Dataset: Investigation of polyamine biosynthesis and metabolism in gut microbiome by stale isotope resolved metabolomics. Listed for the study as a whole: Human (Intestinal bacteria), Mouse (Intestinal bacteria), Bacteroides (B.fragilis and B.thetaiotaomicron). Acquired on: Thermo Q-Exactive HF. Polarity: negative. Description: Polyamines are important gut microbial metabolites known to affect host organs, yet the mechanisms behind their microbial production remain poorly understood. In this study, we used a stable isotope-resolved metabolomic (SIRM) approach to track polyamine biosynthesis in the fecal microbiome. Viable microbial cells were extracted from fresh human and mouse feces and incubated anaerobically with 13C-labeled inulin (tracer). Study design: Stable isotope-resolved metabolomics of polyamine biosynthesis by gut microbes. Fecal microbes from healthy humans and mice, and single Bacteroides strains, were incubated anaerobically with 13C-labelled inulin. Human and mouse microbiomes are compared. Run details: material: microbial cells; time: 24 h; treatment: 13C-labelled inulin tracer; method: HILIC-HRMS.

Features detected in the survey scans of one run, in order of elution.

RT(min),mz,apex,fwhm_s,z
4.92,87.0428,9.1e5,14,-
4.92,75.0065,9.3e5,4,-
4.93,91.0198,1.3e6,2,-
4.94,65.0124,2.8e6,1,-
4.94,100.9832,6.5e5,3,-
4.95,164.0691,1.9e6,4,-
4.96,61.9862,3.4e6,2,-
4.96,65.0124,3.1e6,3,-
4.96,101.0584,1.7e6,2,-
4.96,68.9935,1.6e6,2,-
4.96,59.0118,8.6e5,2,-
4.96,188.0294,5.2e5,15,-
4.98,135.0287,7.4e5,3,-
4.99,75.0065,5.9e5,2,-
5.00,61.9862,4.7e6,1,-
5.00,91.0197,3.3e6,5,-
5.00,68.9935,2.3e6,1,-
5.00,115.0740,1.6e6,6,-
5.00,94.9782,1.3e6,2,-
5.00,59.0118,1.1e6,5,-
5.00,75.0065,9.9e5,3,1
5.00,100.9832,9.3e5,3,-
5.00,121.0270,6.6e5,4,-
5.02,157.0229,4.2e5,3,-
5.03,94.9782,7.1e5,2,-
5.03,150.0567,7.0e5,19,-
5.04,101.0584,2.2e6,4,-
5.04,94.9782,8.4e5,5,-
5.05,61.9862,3.7e6,4,-
5.05,68.9936,1.9e6,4,-
5.06,128.0328,1.2e6,3,-
5.07,61.9946,5.3e5,1,-
5.11,101.0584,1.8e6,1,-
5.12,61.9862,4.5e6,5,-
5.12,59.0118,9.8e5,3,-
5.12,101.0584,3.1e6,1,-
5.12,135.0287,3.0e6,11,1
5.12,68.9935,2.7e6,3,-
5.12,115.0740,1.9e6,2,-
5.12,100.9832,1.2e6,3,-
5.12,75.0065,1.1e6,3,-
5.12,215.0647,1.0e6,17,-
5.12,87.0428,9.8e5,2,-
5.12,93.0322,8.8e5,10,-
5.12,143.1052,6.6e5,2,-
5.12,73.0273,4.8e5,49,-
5.12,112.9831,4.7e5,58,-
5.12,132.0277,4.5e5,10,-
5.17,61.9862,4.9e6,1,-
5.17,91.0197,4.5e6,2,-
5.17,65.0124,4.0e6,5,-
5.17,101.0584,3.1e6,2,-
5.17,68.9935,3.0e6,2,1
5.17,128.0328,2.7e6,1,-
5.17,115.0740,2.3e6,3,-
5.17,165.0383,2.0e6,12,-
5.17,157.0229,1.9e6,10,1
5.17,174.0382,1.8e6,85,-
5.17,94.9782,1.5e6,1,-
5.17,259.1274,1.3e6,20,1
5.17,150.0567,1.3e6,17,-
5.17,148.0500,1.2e6,26,-
5.17,87.0428,1.0e6,6,-
5.17,59.0118,1.0e6,2,1
5.17,158.0797,9.4e5,3,-
5.17,147.0467,9.4e5,13,-
5.17,143.1052,9.1e5,4,1
5.17,121.0270,8.3e5,8,1
5.17,116.0692,8.2e5,11,1
5.17,166.0517,8.1e5,84,-
5.17,190.0605,6.2e5,32,1
5.17,168.0252,4.8e5,18,-
5.17,175.0697,4.7e5,17,1
5.17,173.0541,4.2e5,2,-
5.17,85.0020,4.2e5,10,-
5.17,113.0332,3.6e5,6,-
5.21,61.9862,2.6e6,2,-
5.22,167.9944,1.8e6,1,-
5.22,59.0118,8.8e5,4,-
5.25,128.0328,1.2e6,2,-
5.25,130.0800,3.6e5,4,-
5.28,61.9862,4.8e6,6,-
5.28,91.0197,4.1e6,7,1
5.28,101.0584,3.0e6,1,-
5.28,68.9935,2.8e6,6,-
5.28,94.9782,1.6e6,3,-
5.28,158.0797,1.4e6,6,-
5.28,59.0118,1.0e6,5,1
5.28,87.0428,1.0e6,14,1
5.28,121.0270,8.3e5,10,1
5.28,143.1052,7.0e5,19,-
5.28,192.0310,5.0e5,48,-
5.28,145.0593,4.5e5,36,-
5.28,151.0601,4.4e5,11,-
5.28,229.0803,3.7e5,12,-
5.28,85.0020,3.6e5,14,-
5.31,101.0584,1.8e6,2,-
5.31,130.0797,3.9e5,5,-
5.31,115.0740,1.4e6,3,-
5.33,128.0329,1.3e6,5,-
5.33,62.9952,5.0e5,1,-
5.34,101.0584,2.4e6,2,-
5.35,91.0197,3.5e6,2,-
5.35,68.9936,2.0e6,3,-
5.35,115.0740,1.6e6,4,-
5.35,62.9952,1.0e6,2,-
5.35,59.0118,8.8e5,10,-
5.35,100.9832,7.4e5,2,-
5.36,131.0884,1.4e6,1,-
5.36,68.9935,1.9e6,1,-
5.37,65.0124,2.6e6,3,-
5.38,91.0197,2.4e6,1,-
5.38,128.0328,1.9e6,3,-
5.39,91.0197,3.9e6,3,-
5.39,61.9862,3.4e6,4,1
5.39,68.9936,2.0e6,4,-
5.39,62.9952,1.0e6,3,-
5.41,131.0885,8.1e5,2,-
5.44,65.0124,3.4e6,3,-
5.45,148.0499,8.1e5,2,-
5.46,128.0328,1.7e6,3,-
5.48,115.0740,1.7e6,5,1
5.48,91.0197,4.4e6,3,-
5.48,61.9862,3.9e6,3,-
5.48,101.0584,2.6e6,9,-
5.48,68.9935,2.3e6,3,-
5.48,94.9782,1.3e6,3,-
5.48,93.0322,8.1e5,6,-
5.51,68.9935,1.7e6,2,-
5.51,128.0328,1.6e6,4,-
5.51,165.0383,1.5e6,17,-
5.51,148.0499,9.3e5,4,-
5.51,149.0447,6.9e5,10,-
5.51,150.0370,6.3e5,9,-
5.54,61.9862,4.3e6,3,-
5.54,101.0584,2.8e6,4,-
5.54,94.9782,1.3e6,2,-
5.54,62.9952,1.1e6,6,-
5.54,100.9832,8.1e5,11,-
5.54,135.0377,3.6e5,22,-
5.55,205.0804,4.0e5,22,-
5.56,61.9862,4.6e6,2,-
5.56,65.0124,3.8e6,6,-
5.56,59.0118,1.2e6,5,1
5.56,151.0235,1.0e6,3,-
5.56,87.0428,9.2e5,5,-
5.56,100.9832,7.4e5,5,-
5.56,121.0270,7.3e5,19,-
5.56,96.9673,4.1e5,9,-
5.56,128.0328,1.5e6,7,-
5.56,143.1052,6.0e5,3,-
5.56,166.9843,3.8e5,9,-
5.60,61.9862,3.0e6,2,-
5.60,151.0235,1.9e6,3,-
5.62,115.0740,1.8e6,5,-
5.62,132.0277,7.4e5,22,-
5.62,143.1052,6.2e5,4,-
5.62,177.0378,3.7e5,21,-
5.63,61.9862,4.3e6,3,-
5.63,65.0124,3.4e6,6,-
5.63,101.0584,2.8e6,7,-
5.63,68.9935,2.4e6,13,-
5.63,87.0428,9.7e5,5,-
5.63,93.0322,9.1e5,7,1
5.66,59.0118,7.7e5,2,-
5.68,151.0236,4.6e6,5,-
5.68,128.0328,1.9e6,5,-
5.70,65.0124,3.1e6,2,-
5.70,61.9862,3.1e6,2,-
5.70,101.0584,1.8e6,1,-
5.70,59.0118,8.2e5,2,-
5.70,94.9782,7.2e5,4,-
5.70,93.0322,5.5e5,3,-
5.71,91.0197,1.7e6,1,-
5.71,87.0428,5.2e5,1,-
5.74,165.0383,1.6e6,24,-
5.74,62.9952,7.7e5,4,-
5.74,143.1052,7.6e5,5,-
5.74,116.0692,7.1e5,3,-
5.75,93.0322,5.4e5,2,-
5.76,65.0124,3.8e6,4,1
5.76,115.0740,1.7e6,9,-
5.76,151.0236,6.8e6,4,1
5.76,91.0197,4.3e6,10,-
5.76,61.9862,4.2e6,4,-
5.76,94.9782,1.5e6,3,-
5.76,150.0567,1.0e6,34,-
5.76,59.0118,1.0e6,8,-
5.76,148.0500,9.9e5,9,-
5.76,87.0428,8.9e5,9,1
5.76,132.0277,7.5e5,9,-
5.76,85.0020,4.3e5,33,-
5.78,130.0848,1.5e6,3,-
5.78,101.0584,2.7e6,5,-
5.81,151.0236,5.6e6,3,-
5.81,65.0124,3.4e6,2,-
5.81,167.9944,1.7e6,6,-
5.81,68.9935,1.6e6,2,-
5.81,130.0848,1.0e6,6,-
5.81,147.0467,8.7e5,39,-
